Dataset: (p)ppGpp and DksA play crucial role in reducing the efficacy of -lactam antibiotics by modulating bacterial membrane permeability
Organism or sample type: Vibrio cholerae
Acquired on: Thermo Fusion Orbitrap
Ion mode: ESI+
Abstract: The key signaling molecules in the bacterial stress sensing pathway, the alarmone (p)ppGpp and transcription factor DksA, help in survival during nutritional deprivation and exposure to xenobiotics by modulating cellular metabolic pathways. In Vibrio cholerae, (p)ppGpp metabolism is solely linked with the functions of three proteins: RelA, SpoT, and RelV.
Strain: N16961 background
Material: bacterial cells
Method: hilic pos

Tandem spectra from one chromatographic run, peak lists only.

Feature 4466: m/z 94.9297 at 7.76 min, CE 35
(53.1816 49.9%)
(54.9484 52.5%)
(59.1716 54.6%)
(89.3064 49.5%)
(94.9300 100.0%)

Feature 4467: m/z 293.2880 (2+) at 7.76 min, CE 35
(57.0702 46.9%)
(58.0735 14.4%)
(59.0495 100.0%)
(60.0527 16.2%)
(71.0859 39.2%)
(72.0890 9.2%)
(85.1014 28.4%)
(86.1048 15.9%)
(107.0002 9.4%)
(112.8959 12.2%)
(117.0915 13.7%)
(118.0947 17.4%)
(149.0240 46.1%)
(153.7260 8.3%)
(160.9017 32.8%)
(173.5465 21.7%)
(176.8757 20.5%)
(364.5937 10.8%)

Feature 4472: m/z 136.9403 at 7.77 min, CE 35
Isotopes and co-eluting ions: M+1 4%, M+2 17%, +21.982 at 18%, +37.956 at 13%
(59.9969 36.5%)
(69.0120 34.1%)
(72.9611 32.1%)
(81.0701 100.0%)
(95.0858 43.0%)
(109.0488 33.9%)
(119.0355 35.8%)

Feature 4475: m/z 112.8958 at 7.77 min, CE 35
(55.9192 57.5%)
(81.0671 71.6%)
(112.8960 100.0%)

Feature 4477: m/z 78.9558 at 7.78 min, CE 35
(54.6757 23.4%)
(63.9979 100.0%)

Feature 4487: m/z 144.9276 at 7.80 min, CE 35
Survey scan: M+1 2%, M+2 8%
(64.0173 25.6%)
(69.8820 25.8%)
(85.9719 23.9%)
(144.9279 100.0%)

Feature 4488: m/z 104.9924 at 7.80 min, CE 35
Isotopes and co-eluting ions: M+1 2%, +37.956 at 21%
(62.1668 79.6%)
(69.2470 74.0%)
(71.9712 86.7%)
(83.6193 74.7%)
(96.9794 100.0%)

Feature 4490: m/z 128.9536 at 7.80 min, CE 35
(50.4728 35.5%)
(51.3357 35.5%)
(57.2207 34.5%)
(59.6418 37.5%)
(60.2418 34.8%)
(62.9820 47.7%)
(63.8360 38.7%)
(73.4371 38.9%)
(75.0163 49.4%)
(109.1999 44.7%)
(118.2834 45.5%)
(128.9538 100.0%)

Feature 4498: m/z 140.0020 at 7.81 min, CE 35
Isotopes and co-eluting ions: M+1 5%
(68.9854 37.0%)
(69.0245 40.2%)
(69.0337 100.0%)
(73.0237 42.9%)
(77.9603 31.6%)
(97.8627 34.9%)
(97.8818 38.2%)

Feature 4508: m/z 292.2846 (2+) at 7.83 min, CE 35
(57.0703 34.8%)
(59.0495 100.0%)
(69.0701 3.3%)
(71.0860 52.0%)
(85.1016 50.8%)
(99.1172 4.8%)
(117.0915 19.9%)
(135.1022 16.6%)
(141.1642 3.6%)
(160.9020 7.2%)
(173.5328 3.9%)
(176.8760 3.4%)
(275.2587 5.3%)

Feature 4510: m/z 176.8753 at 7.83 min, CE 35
(55.3135 18.5%)
(65.7563 17.3%)
(82.4359 18.7%)
(83.8566 21.5%)
(133.0076 20.6%)
(166.2223 19.1%)
(176.8758 100.0%)

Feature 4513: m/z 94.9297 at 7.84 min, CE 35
(50.7082 67.9%)
(51.4478 77.8%)
(55.8590 67.5%)
(63.2148 67.3%)
(84.5042 78.4%)
(84.6522 64.0%)
(92.9423 77.9%)
(94.9299 100.0%)

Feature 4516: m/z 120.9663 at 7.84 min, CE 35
(57.3359 59.8%)
(57.3884 68.8%)
(58.6446 63.6%)
(59.8129 69.6%)
(69.4844 61.1%)
(69.7923 60.8%)
(76.4203 68.8%)
(79.5124 76.5%)
(80.0497 100.0%)
(88.3124 60.2%)
(108.3697 69.2%)

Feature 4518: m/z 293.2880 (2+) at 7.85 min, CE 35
(57.0701 25.2%)
(58.0735 9.6%)
(59.0495 100.0%)
(60.0527 26.5%)
(64.0884 8.8%)
(71.0859 43.1%)
(72.0891 17.6%)
(85.1015 38.0%)
(86.1048 23.3%)
(117.0916 14.9%)
(118.0946 16.7%)
(135.1016 16.0%)
(149.0237 43.3%)
(149.9731 9.1%)
(160.9018 25.8%)
(176.8756 24.0%)
(178.8743 8.8%)
(520.0851 9.9%)

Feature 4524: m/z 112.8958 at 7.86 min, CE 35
(76.9792 94.7%)
(98.9391 93.3%)
(99.9289 91.8%)
(112.8962 100.0%)

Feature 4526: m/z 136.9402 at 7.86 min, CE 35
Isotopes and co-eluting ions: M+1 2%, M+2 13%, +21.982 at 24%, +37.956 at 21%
(81.0702 100.0%)
(95.0858 42.1%)
(98.9815 38.0%)
(110.0356 35.3%)
(119.0355 46.5%)
(120.0419 30.7%)
(135.0197 31.7%)

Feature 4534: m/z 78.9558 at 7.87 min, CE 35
(50.0079 29.4%)
(56.7800 25.1%)
(59.9764 22.5%)
(61.0110 28.1%)
(63.9980 100.0%)
(66.0625 27.2%)
(67.8925 27.1%)
(77.3814 25.9%)

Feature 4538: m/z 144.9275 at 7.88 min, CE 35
(51.6190 37.3%)
(65.5823 44.0%)
(70.9109 42.6%)
(72.0448 58.9%)
(72.4608 44.5%)
(77.3568 40.8%)
(144.9276 100.0%)

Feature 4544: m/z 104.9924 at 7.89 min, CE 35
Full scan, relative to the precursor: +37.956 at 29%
(53.1824 72.2%)
(59.8830 77.4%)
(63.6664 83.8%)
(63.8508 84.0%)
(64.9463 79.4%)
(66.6278 88.5%)
(83.4430 100.0%)

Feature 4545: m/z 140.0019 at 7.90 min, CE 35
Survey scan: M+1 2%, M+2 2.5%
(65.9828 50.5%)
(66.0390 48.3%)
(69.0291 62.9%)
(69.0338 100.0%)
(97.0933 53.7%)
(111.9136 48.9%)

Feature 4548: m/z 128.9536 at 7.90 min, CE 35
(58.0328 45.8%)
(62.9819 64.8%)
(112.1125 66.6%)
(128.9538 100.0%)

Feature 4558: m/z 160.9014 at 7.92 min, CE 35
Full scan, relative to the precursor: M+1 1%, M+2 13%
(54.0120 12.8%)
(88.0219 11.6%)
(95.0605 12.3%)
(129.0160 12.1%)
(144.9828 11.4%)
(160.9019 100.0%)

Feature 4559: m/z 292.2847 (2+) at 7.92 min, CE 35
(57.0702 31.4%)
(59.0495 100.0%)
(69.0701 3.4%)
(71.0859 50.9%)
(85.1016 46.8%)
(99.1174 3.1%)
(117.0914 23.5%)
(135.1021 21.2%)
(141.1641 3.7%)
(160.9019 5.1%)
(173.5329 3.9%)
(176.8757 3.8%)
(275.2589 5.9%)

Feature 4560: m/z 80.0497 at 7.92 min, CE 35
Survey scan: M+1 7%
(53.0389 8.2%)
(80.0499 100.0%)

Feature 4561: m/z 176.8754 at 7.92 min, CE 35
(52.4420 16.1%)
(57.2064 16.6%)
(72.1468 16.0%)
(165.7465 16.9%)
(173.5468 34.0%)
(176.8761 100.0%)

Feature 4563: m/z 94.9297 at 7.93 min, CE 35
(50.9489 90.9%)
(69.0690 100.0%)

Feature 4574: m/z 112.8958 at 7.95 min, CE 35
(60.5812 66.2%)
(68.8252 66.6%)
(80.3765 67.8%)
(83.1834 66.4%)
(90.6119 68.1%)
(92.6688 69.2%)
(102.3271 67.8%)
(112.8963 100.0%)

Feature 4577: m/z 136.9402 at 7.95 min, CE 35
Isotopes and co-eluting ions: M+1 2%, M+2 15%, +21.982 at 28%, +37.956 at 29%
(71.9691 36.6%)
(81.0701 100.0%)
(95.0859 79.9%)

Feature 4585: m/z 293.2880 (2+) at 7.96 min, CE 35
(57.0702 40.1%)
(58.0734 12.5%)
(59.0495 100.0%)
(60.0527 26.0%)
(71.0859 51.5%)
(72.0892 16.7%)
(85.1016 50.0%)
(86.1048 21.8%)
(112.8962 11.1%)
(117.0916 12.9%)
(135.1019 22.6%)
(149.0238 40.2%)
(160.9016 34.3%)
(173.5366 15.4%)
(176.8759 31.9%)
(226.6611 9.8%)
(307.6207 10.4%)
(538.7118 10.8%)

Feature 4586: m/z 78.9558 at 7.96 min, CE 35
(50.9460 26.4%)
(60.1903 30.1%)
(63.9979 100.0%)
(66.8021 26.9%)
(69.5314 29.2%)
(72.2635 31.8%)
